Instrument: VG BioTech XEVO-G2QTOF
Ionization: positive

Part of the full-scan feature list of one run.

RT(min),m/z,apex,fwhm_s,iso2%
1.24,188.091,2.9e2,7,-
1.24,101.022,1.9e2,1,-
1.24,124.037,1.3e2,3,-
1.25,302.136,3.1e2,1,-
1.25,96.961,1.5e2,2,-
1.25,396.031,1.5e2,2,-
1.25,217.948,2.2e2,3,-
1.25,241.892,1.8e2,2,-
1.25,145.967,1.5e2,3,-
1.25,276.001,1.5e2,2,-
1.25,118.942,1.3e2,12,-
1.26,127.035,2.2e2,3,-
1.26,263.014,3.5e2,2,-
1.26,189.038,2.8e2,6,-
1.26,143.035,1.6e2,4,-
1.27,217.129,3.2e2,1,-
1.27,175.022,1.8e2,7,-
1.27,275.990,1.7e2,4,-
1.28,128.950,3.2e2,13,-
1.28,101.025,3.1e2,3,-
1.28,346.042,2.2e2,4,-
1.28,114.973,1.5e2,4,-
1.28,141.021,2.4e2,3,-
1.28,193.929,2.0e2,4,-
1.28,101.023,1.9e2,4,-
1.29,70.066,3.1e2,2,-
1.29,180.049,1.5e2,3,-
1.30,263.959,3.3e2,5,-
1.30,136.060,2.4e2,6,-
1.32,147.031,2.6e2,7,-
1.32,230.995,1.9e2,11,-
1.35,300.047,4.2e2,6,-
1.35,82.029,3.9e2,6,-
1.35,226.073,3.1e2,6,-
1.35,180.045,2.6e2,5,-
1.35,102.056,1.8e2,11,-
1.37,104.052,3.3e2,5,-
1.37,234.061,3.3e2,7,-
1.37,335.939,2.6e2,6,-
1.37,413.155,1.6e2,5,-
1.37,201.959,1.5e2,7,-
1.37,345.126,1.3e2,5,-
1.38,100.039,1.8e2,8,-
1.38,166.055,1.8e2,7,-
1.38,361.005,1.7e2,6,-
1.39,291.066,3.6e2,6,-
1.39,76.021,2.0e2,7,-
1.39,482.113,1.6e2,7,-
1.40,346.047,4.4e2,7,-
1.40,181.044,4.1e2,5,-
1.40,340.081,3.6e2,5,-
1.40,615.185,3.4e2,7,-
1.40,291.072,3.0e2,8,-
1.40,317.014,3.0e2,5,-
1.40,172.976,2.8e2,2,-
1.40,277.034,2.2e2,9,-
1.40,113.961,2.1e2,4,-
1.40,245.052,1.8e2,7,-
1.41,130.051,4.1e2,8,-
1.41,290.082,3.0e2,4,-
1.41,245.061,2.8e2,9,-
1.41,231.093,2.6e2,5,-
1.42,231.097,3.7e2,7,-
1.42,102.053,3.4e2,8,-
1.42,415.991,1.6e2,6,-
1.43,158.957,2.7e2,5,-
1.43,305.965,2.5e2,8,-
1.43,175.027,1.8e2,9,-
1.43,235.056,1.6e2,11,-
1.43,360.998,1.5e2,5,-
1.43,572.199,1.4e2,5,-
1.43,173.052,1.3e2,6,-
1.44,233.984,3.3e2,11,-
1.44,347.142,2.8e2,6,-
1.44,309.166,1.8e2,7,-
1.45,162.073,2.5e2,6,-
1.45,323.977,1.5e2,11,-
1.49,130.025,1.3e2,6,-
1.49,116.071,2.0e2,8,-
1.49,382.020,1.8e2,5,-
1.50,138.053,1.3e2,2,-
1.50,275.987,1.3e2,1,-
1.50,166.083,1.3e2,6,-
1.51,201.954,4.4e2,3,-
1.51,393.988,4.2e2,3,-
1.51,128.948,3.3e2,6,-
1.51,98.985,2.8e2,8,-
1.51,336.942,1.4e2,5,-
1.52,223.061,1.9e2,9,-
1.52,344.926,1.5e2,6,-
1.52,381.083,3.6e2,2,-
1.53,264.956,1.5e2,3,-
1.53,245.945,1.4e2,3,-
1.53,114.972,1.3e2,2,-
1.54,309.090,4.3e2,2,-
1.54,381.074,4.0e2,5,-
1.54,233.062,2.1e2,2,-
1.54,168.990,1.4e2,4,-
1.54,173.961,1.3e2,4,-
1.54,140.004,1.8e2,6,-
1.54,144.067,1.6e2,3,-
1.55,291.954,3.3e2,9,-
1.55,230.994,3.2e2,2,-
1.55,120.065,2.4e2,4,-
1.55,166.087,1.7e2,3,-
1.56,310.089,1.3e2,2,-
1.57,664.122,2.0e2,2,-
1.57,245.117,1.6e2,2,-
1.58,147.025,3.3e2,3,-
1.58,205.949,1.8e2,2,-
1.58,172.056,1.4e2,3,-
1.58,307.085,1.4e2,4,-
1.58,230.989,2.2e2,4,-
1.58,188.087,1.8e2,2,-
1.59,381.077,3.0e2,1,-
1.59,170.082,1.6e2,3,-
1.59,542.069,1.4e2,4,-
1.59,287.984,1.3e2,6,-
1.59,309.087,2.0e2,1,-
1.60,335.937,2.3e2,3,-
1.60,162.071,1.9e2,3,-
1.60,96.962,1.6e2,6,-
1.60,158.001,1.6e2,3,-
1.60,182.987,1.4e2,7,-
1.60,170.078,1.3e2,4,-
1.60,188.092,4.3e2,6,-
1.60,332.564,2.2e2,7,-
1.63,120.065,2.8e2,4,-
1.63,142.086,1.3e2,5,-
1.64,130.964,3.8e2,5,-
1.64,172.063,2.1e2,4,-
1.64,135.945,2.0e2,3,-
1.64,290.138,1.6e2,3,-
1.64,154.966,1.4e2,4,-
1.64,165.052,2.2e2,1,-
1.64,205.952,1.5e2,2,-
1.64,102.054,1.3e2,6,-
1.64,143.128,1.5e2,2,-
1.65,190.070,4.3e2,2,-
1.65,123.051,1.8e2,2,-
1.65,160.109,4.2e2,2,-
1.65,228.968,3.1e2,3,-
1.65,162.075,2.6e2,2,-
1.65,135.947,2.0e2,2,-
1.65,186.954,1.8e2,7,-
1.65,187.002,1.6e2,5,-
1.66,98.982,3.3e2,2,-
1.66,524.059,2.5e2,7,-
1.66,153.132,1.4e2,2,-
1.66,256.131,4.1e2,2,-
1.66,174.077,1.3e2,3,-
1.67,160.108,2.0e2,2,-
1.67,193.928,1.7e2,3,-
1.68,428.033,3.1e2,9,-
1.68,98.984,3.1e2,4,-
1.68,172.058,2.4e2,2,-
1.68,201.955,1.8e2,2,-
1.68,144.066,1.8e2,4,-
1.68,147.029,1.6e2,1,-
1.68,309.090,1.5e2,2,-
1.68,96.963,1.4e2,3,-
1.69,123.055,3.3e2,5,-
1.69,332.558,1.4e2,6,-
1.69,135.944,1.3e2,9,-
1.69,309.098,2.7e2,2,-
1.70,114.055,1.8e2,4,-
1.70,186.998,1.6e2,2,-
1.70,149.929,1.4e2,5,-
1.71,184.986,1.5e2,4,-
1.72,96.960,2.1e2,4,-
1.72,348.074,1.7e2,4,-
1.74,428.030,2.6e2,3,-
1.74,116.069,1.6e2,3,-
1.74,169.978,1.3e2,6,-
1.74,179.048,2.9e2,12,-
1.74,188.091,1.4e2,9,-
1.74,241.151,1.4e2,8,-
1.75,332.132,3.7e2,4,-
1.75,157.098,1.3e2,5,-
1.76,245.980,3.1e2,3,-
1.76,113.963,3.1e2,11,-
1.76,247.126,2.7e2,5,-
1.76,113.035,2.6e2,4,-
1.76,130.969,2.2e2,5,-
1.76,171.993,2.1e2,5,-
1.76,213.975,2.0e2,5,-
1.79,228.121,4.3e2,3,-
1.79,261.942,2.7e2,5,-
1.80,170.065,3.4e2,4,-
1.80,166.070,3.0e2,6,-
1.80,213.984,1.6e2,7,-
1.80,73.029,1.5e2,6,-
1.81,130.053,3.9e2,6,-
1.81,138.092,3.5e2,3,-
1.81,176.092,3.5e2,5,-
1.81,307.589,3.0e2,6,-
1.81,166.083,2.1e2,4,-
1.81,189.958,2.1e2,6,-
1.81,170.567,2.1e2,3,-
1.81,275.567,2.0e2,7,-
1.81,170.043,1.7e2,7,-
1.81,221.096,1.3e2,4,-
1.82,116.071,2.1e2,7,-
1.82,143.959,1.7e2,6,-
1.82,157.010,1.5e2,5,-
1.83,158.082,2.2e2,7,-
1.83,298.566,1.8e2,4,-
1.83,127.036,1.6e2,12,-
1.83,538.127,1.4e2,4,-
1.84,158.000,2.0e2,3,-
1.84,159.964,1.3e2,9,-
1.85,182.984,2.6e2,4,-
1.85,169.983,1.4e2,3,-
1.85,484.119,1.4e2,10,-
1.86,86.059,2.9e2,3,-
1.86,275.561,1.9e2,2,-
1.86,366.130,1.7e2,4,-
1.86,193.930,1.6e2,5,-
1.86,96.963,1.3e2,8,-
1.86,87.100,2.3e2,7,-
1.87,210.931,1.3e2,5,-
1.88,96.960,1.6e2,4,-
1.89,114.971,1.9e2,4,-
1.89,137.062,1.4e2,2,-
1.89,139.001,1.7e2,4,-
1.93,158.004,2.8e2,6,-
1.93,184.987,2.0e2,6,-
1.94,182.986,3.1e2,5,-
1.94,307.579,2.4e2,2,-
1.94,157.999,1.8e2,4,-
1.94,166.083,3.1e2,2,-
1.94,153.058,1.6e2,4,-
1.95,348.063,1.3e2,3,-
1.95,138.053,4.0e2,4,-
1.95,143.034,2.3e2,9,-
1.95,147.931,1.3e2,5,-
1.95,156.964,1.3e2,6,-
1.95,129.020,2.4e2,4,-
1.95,145.052,1.8e2,2,-
1.95,189.099,1.5e2,3,-
1.95,307.591,1.3e2,1,-
1.96,120.081,2.7e2,4,-
1.96,267.104,1.6e2,3,-
1.97,300.106,2.6e2,4,-
1.97,308.081,2.5e2,2,-
1.97,182.979,1.5e2,2,-
1.97,426.041,1.4e2,3,-
1.97,139.007,1.4e2,3,-
1.97,129.055,3.1e2,2,-
1.97,184.061,1.8e2,3,-
1.98,426.018,3.8e2,5,-
1.98,197.080,2.0e2,5,-
1.98,291.078,1.4e2,2,-
1.99,193.073,3.8e2,3,-
1.99,148.060,2.8e2,4,-
1.99,189.123,1.3e2,3,-
1.99,110.017,1.3e2,4,-
2.00,467.047,3.7e2,4,-
2.00,96.958,1.6e2,3,-
2.01,313.089,4.2e2,4,-
2.01,141.957,4.0e2,5,-
2.01,467.056,3.0e2,5,-
2.01,307.582,2.1e2,2,-
2.01,162.057,1.9e2,4,-
2.01,186.954,1.8e2,3,-
2.01,349.083,1.6e2,3,-
2.02,137.060,1.6e2,4,-
2.02,165.050,2.9e2,4,-
2.02,337.089,2.8e2,6,-
2.02,221.091,2.0e2,3,-
2.02,409.052,1.6e2,6,-
2.02,179.048,1.5e2,9,-
2.02,427.027,1.4e2,7,-
2.03,212.090,2.7e2,2,-
2.03,337.099,2.6e2,3,-
2.03,217.071,2.0e2,2,-
2.03,184.983,1.8e2,5,-
2.03,111.046,1.4e2,3,-
2.03,356.112,2.0e2,4,-
2.04,230.103,4.0e2,4,-
2.04,169.977,3.7e2,6,-
2.04,426.028,3.5e2,6,-
2.04,165.055,2.5e2,7,-
2.04,186.959,2.4e2,4,-
2.04,147.928,1.3e2,6,-
2.04,209.094,3.1e2,3,-
2.04,320.023,2.6e2,3,-
2.04,605.230,2.5e2,3,-
2.04,356.101,2.0e2,4,-
2.05,157.050,2.2e2,7,-
2.05,127.038,1.5e2,4,-
2.05,89.506,1.4e2,3,-
2.05,114.970,1.3e2,3,-
2.08,171.993,3.2e2,4,-
2.08,144.067,2.5e2,4,-
2.08,181.047,2.4e2,3,-
2.08,129.055,2.0e2,3,-
2.08,147.064,1.5e2,6,-
2.08,152.075,1.3e2,3,-
2.08,154.990,2.0e2,4,-
2.08,116.071,1.4e2,5,-
2.08,110.020,3.2e2,3,-
2.08,130.050,2.1e2,10,-
2.08,130.054,2.0e2,4,-
2.08,112.017,1.8e2,9,-
2.08,206.099,1.8e2,4,-
2.08,662.202,1.7e2,2,-
2.08,139.036,1.5e2,3,-
2.08,145.049,1.3e2,5,-
2.09,166.070,2.0e2,4,-
2.10,272.078,3.5e2,5,-
2.10,154.987,1.6e2,5,-
2.10,210.076,2.9e2,2,-
2.11,129.017,1.6e2,2,-
2.11,660.171,2.8e2,3,-
2.12,662.190,2.6e2,3,-
2.12,209.043,1.8e2,4,-
2.13,272.073,2.5e2,4,-
2.13,153.129,1.3e2,5,-
2.14,259.131,1.3e2,6,-
2.15,144.101,2.7e2,1,-
2.15,88.111,2.2e2,3,-
2.15,199.988,1.3e2,9,-
2.16,110.018,2.2e2,4,-
2.16,143.038,1.3e2,2,-
2.18,96.961,1.7e2,6,-
2.18,113.058,1.7e2,2,-
2.18,181.976,1.6e2,2,-
2.18,443.161,2.5e2,4,-
2.18,190.106,2.0e2,3,-
2.19,158.002,4.3e2,6,-
2.19,129.019,1.8e2,2,-
2.19,540.144,1.7e2,2,-
2.19,157.047,1.7e2,4,-
2.19,153.137,1.5e2,5,-
2.19,129.054,1.3e2,4,-
2.19,139.038,4.2e2,4,-
2.19,411.071,1.8e2,3,-
2.19,171.996,1.8e2,2,-
2.20,113.964,2.6e2,6,-
2.20,130.009,1.5e2,15,-
2.20,411.064,2.4e2,4,-
2.20,96.958,2.0e2,6,-
2.20,143.957,1.6e2,3,-
2.20,147.064,1.5e2,3,-
2.21,467.048,1.6e2,4,-
2.23,206.047,2.1e2,5,-
2.23,130.087,2.0e2,4,-
2.23,156.965,1.7e2,6,-
2.23,116.070,1.4e2,3,-
2.24,138.054,2.0e2,4,-
2.24,190.054,1.5e2,5,-
2.24,154.987,1.3e2,4,-
2.25,531.128,2.2e2,3,-
2.27,158.083,1.5e2,6,-
2.28,127.036,1.4e2,7,-
2.30,158.076,2.5e2,4,-
2.30,485.223,2.4e2,4,-
2.30,199.989,1.5e2,8,-
2.31,127.074,1.4e2,6,-
2.33,308.087,3.5e2,6,-
2.33,186.955,3.5e2,8,-
2.33,159.964,1.7e2,5,-
2.33,100.074,1.6e2,3,-
2.33,415.110,1.5e2,6,-
2.34,165.054,2.7e2,6,-
2.35,307.088,1.4e2,5,-
2.35,186.980,1.3e2,4,-
2.38,182.961,1.3e2,5,-
2.38,195.066,1.4e2,4,-
2.38,113.059,1.4e2,4,-
2.39,171.994,3.2e2,11,-
2.39,130.048,2.4e2,3,-
2.39,98.984,2.3e2,9,-
2.40,331.088,1.7e2,4,-
2.40,147.929,1.4e2,2,-
2.40,149.931,1.4e2,5,-
2.41,384.108,1.8e2,3,-
2.41,112.018,1.7e2,3,-
2.41,308.092,2.7e2,5,-
2.42,182.986,3.1e2,13,-
2.42,202.108,3.1e2,3,-
2.42,331.071,1.6e2,1,-
2.43,184.985,2.2e2,7,-
2.44,141.962,3.1e2,6,-
2.44,157.134,2.0e2,3,-
2.44,234.115,1.9e2,4,-
2.45,158.085,3.1e2,3,-
2.45,660.169,1.6e2,3,-
2.46,518.151,3.7e2,5,-
2.46,166.090,2.7e2,5,-
2.46,177.057,1.6e2,4,-
2.46,90.505,1.4e2,4,-
2.46,356.117,1.4e2,5,-
2.47,130.050,2.1e2,5,-
2.48,707.179,4.3e2,5,-
2.48,135.043,3.0e2,4,-
2.48,747.159,2.6e2,5,-
2.48,129.053,1.6e2,4,-
2.48,353.092,1.6e2,6,-
